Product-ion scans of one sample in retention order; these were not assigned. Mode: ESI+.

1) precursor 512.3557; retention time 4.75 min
86.100, 49;
91.058, 49;
104.107, 137;
125.001, 109;
127.051, 49;
144.081, 346;
147.123, 110;
151.078, 142;
159.118, 73;
165.091, 89;
184.076, 1000;
191.108, 60;
231.036, 59;
231.140, 63;
235.173, 54;
339.263, 50;
395.310, 88;
449.298, 51

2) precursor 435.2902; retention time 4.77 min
159.118, 107;
161.134, 111;
175.147, 111;
187.146, 81;
189.164, 116;
193.116, 88;
243.210, 76;
247.182, 70;
295.157, 730;
309.131, 122;
309.168, 153;
321.171, 98;
333.244, 1000;
334.250, 325;
357.245, 657;
358.242, 116;
375.257, 480;
376.262, 129

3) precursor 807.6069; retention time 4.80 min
357.283, 72;
358.287, 22;
415.287, 1000;
416.291, 265;
417.294, 35;
433.298, 129;
434.302, 33

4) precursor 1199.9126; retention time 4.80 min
415.287, 1000;
416.291, 251;
417.293, 32;
433.298, 115;
434.301, 30;
807.582, 126;
808.586, 62

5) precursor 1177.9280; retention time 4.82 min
339.272, 64;
357.283, 1000;
358.287, 252;
359.290, 32;
375.294, 149;
376.298, 34;
785.600, 74;
786.604, 36

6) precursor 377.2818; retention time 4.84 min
95.085, 348;
107.086, 281;
109.100, 411;
119.086, 318;
121.104, 302;
133.102, 535;
135.117, 518;
145.102, 464;
147.119, 689;
149.131, 261;
161.134, 752;
175.149, 501;
195.140, 306;
201.164, 447;
215.183, 412;
229.199, 299;
339.274, 274;
357.284, 1000

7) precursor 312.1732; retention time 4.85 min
103.054, 50;
112.076, 50;
115.056, 35;
131.050, 136;
138.094, 45;
141.071, 844;
142.074, 69;
159.044, 32;
161.059, 59;
169.067, 1000;
170.069, 141;
187.075, 28;
197.062, 348;
198.063, 50;
199.078, 260;
200.084, 42;
227.074, 439;
228.076, 65

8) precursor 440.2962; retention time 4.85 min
98.984, 406;
109.101, 49;
116.992, 27;
133.099, 34;
135.117, 27;
155.012, 1000;
156.013, 38;
165.094, 43;
173.026, 39;
173.140, 25;
199.150, 33;
201.165, 30;
205.121, 34;
211.047, 25;
229.049, 61;
268.269, 60;
299.261, 371;
300.263, 76

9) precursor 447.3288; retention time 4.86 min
133.103, 312;
145.102, 255;
159.117, 257;
171.120, 181;
173.134, 365;
185.134, 235;
187.150, 392;
199.150, 166;
215.147, 171;
279.214, 244;
297.224, 387;
315.236, 1000;
316.238, 237;
333.248, 162;
411.295, 643;
412.298, 214;
429.304, 725;
430.308, 217

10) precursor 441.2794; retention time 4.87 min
95.085, 62;
98.984, 353;
109.102, 30;
124.018, 22;
137.129, 26;
149.103, 27;
155.012, 870;
165.093, 28;
173.024, 46;
173.138, 22;
188.153, 22;
229.050, 28;
268.266, 185;
269.268, 26;
299.261, 1000;
300.265, 311;
301.266, 29;
439.301, 25

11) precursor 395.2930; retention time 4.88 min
86.955, 363;
109.103, 524;
117.073, 382;
145.103, 651;
195.140, 532;
215.192, 314;
254.074, 303;
267.140, 296;
333.249, 344;
335.218, 326;
357.091, 292;
373.228, 288;
380.320, 382;
393.272, 1000

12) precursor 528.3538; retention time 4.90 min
133.102, 274;
135.118, 306;
147.119, 240;
149.133, 295;
154.052, 219;
159.117, 258;
161.133, 387;
175.152, 417;
177.129, 623;
201.166, 789;
215.182, 558;
218.085, 236;
236.095, 1000;
290.142, 225;
321.264, 426;
339.271, 619;
492.316, 794;
493.319, 298

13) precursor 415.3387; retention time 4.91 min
131.087, 107;
133.104, 207;
145.102, 203;
147.118, 109;
159.118, 208;
171.120, 139;
173.133, 100;
183.120, 101;
199.150, 127;
201.165, 103;
213.168, 276;
215.183, 144;
227.184, 228;
241.199, 149;
255.214, 177;
289.220, 150;
397.315, 1000;
398.319, 241

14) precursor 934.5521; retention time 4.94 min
129.102, 293;
143.118, 122;
171.115, 107;
187.110, 1000;
242.156, 126;
260.162, 217;
274.088, 161;
343.148, 145;
371.143, 563;
372.141, 162;
456.233, 122;
484.230, 655;
485.234, 252;
499.297, 167;
597.309, 382;
598.319, 125;
599.317, 106;
737.374, 115

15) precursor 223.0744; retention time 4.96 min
118.041, 262;
119.950, 233;
169.038, 516;
171.044, 220;
191.002, 772;
207.034, 606;
209.013, 1000;
210.014, 381

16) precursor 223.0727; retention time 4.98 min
86.956, 154;
132.959, 146;
150.104, 156;
170.029, 178;
191.002, 678;
192.008, 365;
198.991, 152;
207.032, 1000;
208.029, 385;
209.017, 806;
210.012, 161

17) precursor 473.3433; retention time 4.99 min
93.070, 276;
107.088, 257;
133.105, 314;
135.118, 356;
147.118, 308;
173.135, 450;
178.053, 588;
187.150, 493;
189.166, 436;
191.183, 374;
196.064, 1000;
201.165, 598;
203.182, 385;
233.160, 237;
299.262, 773;
409.352, 326;
471.281, 271;
471.322, 343

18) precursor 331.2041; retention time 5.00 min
173.062, 237;
183.081, 74;
191.109, 229;
197.100, 240;
200.084, 78;
203.110, 92;
205.125, 139;
211.115, 85;
215.109, 1000;
216.115, 159;
217.124, 89;
225.130, 342;
229.127, 226;
243.140, 262;
245.156, 78;
267.178, 360;
285.189, 577;
286.193, 108

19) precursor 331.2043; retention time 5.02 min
149.061, 79;
173.062, 208;
183.082, 80;
191.109, 291;
197.098, 248;
203.109, 105;
205.125, 117;
211.115, 72;
215.110, 1000;
216.113, 165;
217.124, 114;
225.131, 316;
229.125, 177;
243.141, 269;
267.178, 325;
268.181, 81;
285.189, 514;
286.192, 105

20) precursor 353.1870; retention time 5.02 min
91.054, 73;
93.071, 171;
95.084, 88;
105.071, 190;
107.084, 189;
121.101, 97;
131.086, 137;
133.104, 81;
135.118, 165;
145.098, 126;
146.109, 74;
147.117, 95;
149.136, 118;
163.151, 90;
173.134, 151;
261.225, 195;
307.171, 1000;
308.172, 120

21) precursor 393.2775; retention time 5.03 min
173.062, 44;
215.109, 102;
225.129, 43;
243.142, 56;
267.179, 111;
268.179, 32;
285.192, 149;
307.094, 44;
307.171, 500;
308.174, 81;
309.105, 48;
309.184, 28;
335.192, 31;
353.177, 1000;
354.179, 210;
359.159, 38;
371.191, 115;
377.168, 25

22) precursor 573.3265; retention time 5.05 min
98.985, 34;
155.012, 121;
173.023, 33;
239.240, 53;
261.041, 33;
313.278, 1000;
314.281, 224

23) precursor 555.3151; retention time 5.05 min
95.086, 55;
98.984, 139;
109.101, 39;
123.120, 33;
151.142, 23;
155.012, 1000;
156.017, 49;
221.230, 21;
223.101, 28;
239.241, 115;
240.248, 21;
313.279, 416;
314.281, 71;
317.066, 36;
537.296, 22;
555.313, 24

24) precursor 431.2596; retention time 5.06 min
91.056, 135;
115.069, 122;
125.023, 143;
145.103, 122;
151.076, 134;
159.116, 180;
161.136, 226;
195.138, 561;
197.138, 146;
217.124, 233;
221.974, 122;
255.227, 198;
329.129, 128;
329.213, 1000;
330.216, 180;
331.216, 125;
371.224, 209;
429.299, 134

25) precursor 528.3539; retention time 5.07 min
135.118, 111;
147.118, 97;
149.134, 99;
154.053, 101;
161.135, 132;
177.129, 95;
201.167, 137;
211.151, 130;
215.183, 241;
218.084, 103;
229.163, 167;
236.095, 375;
243.178, 97;
321.263, 263;
339.273, 524;
340.277, 140;
492.317, 1000;
493.321, 339

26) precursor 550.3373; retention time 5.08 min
177.127, 41;
203.145, 37;
215.186, 42;
229.162, 38;
236.092, 37;
339.273, 86;
397.272, 48;
398.280, 33;
492.316, 149;
493.318, 94;
506.328, 38;
514.309, 57;
522.298, 44;
530.258, 32;
532.313, 1000;
533.312, 427;
534.322, 42;
548.280, 177

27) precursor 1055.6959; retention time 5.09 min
321.263, 24;
339.273, 94;
492.318, 1000;
493.321, 327;
494.324, 55;
510.329, 315;
511.333, 94;
528.339, 254;
529.343, 78

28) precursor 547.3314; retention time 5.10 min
125.000, 42;
184.076, 1000;
185.079, 122;
492.319, 48;
532.313, 86

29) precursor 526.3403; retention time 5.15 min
119.087, 320;
135.118, 223;
147.119, 230;
154.051, 169;
159.119, 198;
161.135, 239;
165.092, 540;
177.131, 176;
201.164, 235;
211.149, 184;
215.182, 336;
229.163, 184;
236.097, 514;
321.265, 271;
337.252, 203;
339.272, 550;
492.320, 1000;
493.323, 272

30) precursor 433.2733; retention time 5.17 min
84.081, 189;
95.084, 206;
105.072, 116;
109.102, 115;
147.117, 198;
175.152, 108;
177.093, 115;
191.110, 151;
255.214, 130;
329.212, 360;
330.221, 154;
331.227, 453;
355.226, 157;
373.239, 348;
374.230, 201;
375.253, 147;
394.266, 119;
431.246, 1000

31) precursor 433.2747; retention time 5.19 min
85.029, 91;
131.086, 87;
147.115, 167;
161.133, 134;
165.097, 102;
213.170, 106;
229.205, 84;
255.217, 95;
329.214, 309;
330.213, 83;
331.223, 228;
339.234, 112;
355.238, 128;
371.223, 92;
373.239, 100;
375.254, 87;
418.238, 97;
431.249, 1000

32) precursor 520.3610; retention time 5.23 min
104.108, 147;
125.001, 51;
184.076, 1000;
185.079, 55;
258.114, 23;
337.278, 28;
502.337, 35

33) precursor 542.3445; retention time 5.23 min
104.108, 282;
146.984, 192;
184.077, 68;
337.212, 27;
337.279, 146;
338.283, 45;
439.231, 20;
483.256, 1000;
484.260, 242;
485.264, 38;
502.336, 28

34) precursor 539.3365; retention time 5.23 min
104.107, 360;
146.983, 187;
184.075, 77;
216.983, 22;
240.104, 23;
337.210, 68;
337.279, 170;
338.284, 24;
439.226, 28;
473.206, 74;
483.255, 1000;
484.258, 77;
502.338, 93;
503.343, 23

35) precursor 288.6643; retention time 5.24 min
86.096, 134;
125.002, 237;
181.024, 216;
184.075, 1000;
188.928, 248;
196.932, 198;
206.935, 209;
214.945, 855;
231.933, 167;
232.956, 214;
237.996, 343;
240.103, 245;
252.958, 136;
256.009, 999;
258.012, 249;
270.972, 195;
274.016, 218;
274.990, 135

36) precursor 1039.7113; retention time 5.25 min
104.108, 107;
184.076, 234;
502.337, 52;
520.347, 1000;
521.351, 256;
522.353, 43

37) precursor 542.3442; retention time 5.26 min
86.097, 43;
104.107, 406;
105.111, 24;
125.000, 58;
146.984, 187;
184.076, 1000;
185.080, 41;
258.114, 25;
337.279, 152;
338.283, 33;
439.232, 27;
473.206, 21;
483.255, 928;
484.260, 228;
485.261, 31;
526.340, 28

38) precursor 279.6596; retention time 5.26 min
86.097, 68;
95.086, 75;
104.107, 419;
112.992, 91;
118.918, 55;
125.000, 255;
131.005, 111;
136.932, 192;
149.013, 196;
154.942, 154;
162.949, 182;
172.956, 240;
180.960, 173;
184.076, 1000;
190.966, 569;
198.971, 172;
216.982, 680;
228.982, 144

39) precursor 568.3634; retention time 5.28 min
86.097, 23;
104.107, 268;
105.110, 23;
125.002, 58;
146.983, 66;
184.076, 1000;
185.077, 58;
258.114, 34;
507.256, 292;
508.262, 111;
509.257, 22;
550.336, 28;
566.334, 23

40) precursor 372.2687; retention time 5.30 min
103.053, 148;
107.047, 184;
123.045, 1000;
131.052, 363;
132.059, 109;
137.024, 277;
145.066, 143;
149.061, 433;
150.065, 109;
157.064, 129;
163.079, 128;
173.061, 175;
175.078, 227;
177.128, 132;
189.098, 161;
240.270, 90;
250.222, 123;
313.238, 152

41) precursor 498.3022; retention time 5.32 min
88.041, 39;
98.984, 112;
144.083, 224;
155.011, 89;
173.024, 79;
184.075, 85;
239.243, 61;
257.253, 37;
280.277, 37;
313.279, 1000;
314.281, 232;
315.281, 29;
326.275, 129;
327.280, 39;
337.268, 39;
379.313, 43;
393.245, 52;
495.321, 31

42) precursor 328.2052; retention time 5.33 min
103.056, 369;
131.050, 1000;
132.054, 134;
133.094, 31;
135.044, 53;
142.999, 28;
145.105, 28;
152.106, 69;
161.062, 120;
172.929, 29;
187.072, 59;
190.965, 32;
229.132, 28

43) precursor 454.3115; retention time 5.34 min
95.085, 42;
98.984, 82;
103.076, 27;
109.102, 26;
135.079, 23;
155.013, 138;
177.099, 20;
189.132, 20;
191.110, 22;
203.180, 26;
239.242, 47;
257.253, 121;
258.259, 24;
275.268, 23;
282.284, 64;
313.279, 1000;
314.283, 239;
315.280, 25

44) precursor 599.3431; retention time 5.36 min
95.086, 31;
98.984, 48;
109.104, 41;
121.100, 23;
123.118, 23;
135.119, 83;
149.135, 44;
155.012, 165;
163.148, 20;
173.025, 44;
201.167, 21;
247.246, 26;
261.040, 82;
265.253, 58;
335.083, 34;
339.294, 1000;
340.297, 240;
476.310, 21

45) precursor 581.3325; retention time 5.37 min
98.985, 175;
109.101, 66;
125.097, 67;
131.086, 82;
135.118, 107;
149.135, 63;
155.012, 1000;
156.015, 90;
189.166, 64;
247.243, 122;
255.214, 72;
265.255, 167;
266.255, 84;
317.067, 152;
339.296, 475;
340.281, 79;
423.305, 64;
507.165, 68

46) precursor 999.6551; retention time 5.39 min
173.136, 221;
187.151, 456;
189.167, 208;
191.146, 224;
191.182, 359;
201.167, 416;
203.183, 384;
235.137, 660;
391.306, 393;
409.318, 219;
419.301, 246;
435.295, 314;
437.312, 1000;
438.316, 263;
439.328, 239;
453.304, 331;
455.322, 288;
481.304, 474

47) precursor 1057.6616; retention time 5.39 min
145.100, 546;
155.073, 1000;
163.153, 569;
187.154, 471;
201.177, 460;
326.974, 454;
455.323, 500;
539.308, 948;
541.320, 506;
603.241, 448;
621.305, 753

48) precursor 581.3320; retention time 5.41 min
95.083, 53;
98.986, 189;
107.083, 57;
109.100, 73;
121.102, 105;
135.118, 65;
155.013, 1000;
173.134, 50;
177.159, 51;
184.076, 171;
240.107, 91;
247.250, 74;
265.256, 225;
266.251, 58;
317.070, 157;
331.225, 82;
339.292, 260;
419.222, 51

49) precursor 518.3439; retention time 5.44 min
86.096, 54;
95.086, 25;
104.106, 114;
125.000, 43;
146.983, 453;
184.076, 1000;
185.079, 32;
240.109, 45;
257.257, 36;
258.111, 30;
313.278, 412;
314.280, 48;
459.254, 183;
460.256, 42;
502.341, 26

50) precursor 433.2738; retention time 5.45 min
105.071, 135;
109.103, 172;
147.121, 321;
161.133, 139;
162.136, 128;
165.094, 523;
171.118, 130;
184.076, 125;
203.184, 201;
240.107, 165;
331.228, 1000;
332.233, 240;
355.227, 692;
356.224, 173;
373.244, 598;
374.242, 140;
375.248, 176;
415.260, 155

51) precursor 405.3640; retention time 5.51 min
93.074, 36;
108.044, 57;
110.059, 38;
121.095, 39;
122.060, 53;
133.100, 36;
138.093, 45;
147.118, 44;
177.097, 42;
218.157, 37;
258.229, 50;
339.225, 37;
369.340, 62;
370.314, 1000;
371.317, 192;
372.328, 46;
387.345, 104;
388.354, 45

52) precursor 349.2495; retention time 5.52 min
98.977, 790;
109.066, 240;
116.987, 1000;
121.104, 529;
131.087, 274;
136.126, 274;
145.087, 264;
153.009, 726;
183.109, 246;
283.161, 298;
287.172, 483;
289.219, 620;
290.228, 380;
305.188, 477;
306.187, 550;
307.189, 328;
323.187, 243;
324.202, 347

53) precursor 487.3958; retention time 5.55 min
105.070, 95;
109.100, 147;
134.996, 87;
154.058, 75;
165.096, 220;
171.127, 85;
178.052, 172;
184.077, 255;
196.064, 175;
257.263, 81;
313.275, 1000;
314.286, 148;
326.314, 124;
327.308, 75;
356.293, 140;
357.311, 101;
472.307, 167;
485.325, 183

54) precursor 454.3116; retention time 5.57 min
155.011, 38;
239.238, 34;
282.282, 205;
283.285, 35;
313.277, 1000;
314.281, 187;
315.283, 25

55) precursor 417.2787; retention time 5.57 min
95.089, 71;
105.069, 64;
110.070, 76;
113.059, 177;
123.117, 75;
149.137, 63;
161.135, 100;
175.149, 126;
213.956, 185;
271.993, 82;
296.162, 140;
309.258, 123;
315.233, 1000;
316.236, 134;
338.167, 84;
340.245, 63;
357.249, 164;
399.261, 73

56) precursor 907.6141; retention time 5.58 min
198.055, 35;
216.067, 61;
282.283, 66;
313.277, 1000;
314.280, 171;
393.245, 88;
394.256, 27;
417.272, 22;
436.287, 209;
437.290, 61;
454.299, 703;
455.301, 159;
456.307, 23

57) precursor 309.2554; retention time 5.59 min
77.038, 62;
79.054, 158;
81.070, 177;
91.054, 436;
92.058, 52;
93.070, 531;
94.075, 55;
95.086, 1000;
96.089, 92;
105.070, 282;
107.086, 331;
109.101, 339;
119.085, 185;
121.100, 264;
123.119, 50;
133.102, 71;
135.117, 104;
149.134, 61

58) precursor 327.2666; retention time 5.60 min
77.038, 80;
79.055, 191;
81.070, 234;
91.054, 524;
92.058, 80;
93.069, 692;
95.085, 1000;
96.089, 125;
105.071, 373;
107.086, 654;
109.102, 490;
119.085, 172;
121.102, 465;
133.102, 83;
135.045, 78;
135.117, 361;
147.117, 86;
149.133, 68

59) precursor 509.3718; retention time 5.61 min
95.085, 161;
98.976, 289;
116.986, 212;
134.998, 347;
153.007, 232;
177.008, 248;
192.112, 477;
265.152, 129;
283.162, 167;
305.182, 358;
307.161, 1000;
308.165, 152;
323.193, 559;
325.173, 585;
346.229, 273;
347.191, 369;
365.200, 629;
425.227, 373

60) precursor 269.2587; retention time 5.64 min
81.071, 119;
91.054, 325;
93.070, 704;
94.072, 132;
95.085, 1000;
104.109, 200;
107.086, 548;
109.100, 621;
112.991, 127;
121.103, 349;
123.115, 142;
135.118, 475;
136.930, 118;
149.133, 150;
184.075, 372;
190.967, 116;
216.978, 282;
228.979, 128

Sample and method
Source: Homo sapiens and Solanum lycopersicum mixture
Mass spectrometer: maXis
Sample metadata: material: mixture of human serum (NIST SRM 1950), human fecal extracts and tomato seedling extract; serum percent: 25; extract: 70/30 methanol/water, SPE Oasis HLB
Study: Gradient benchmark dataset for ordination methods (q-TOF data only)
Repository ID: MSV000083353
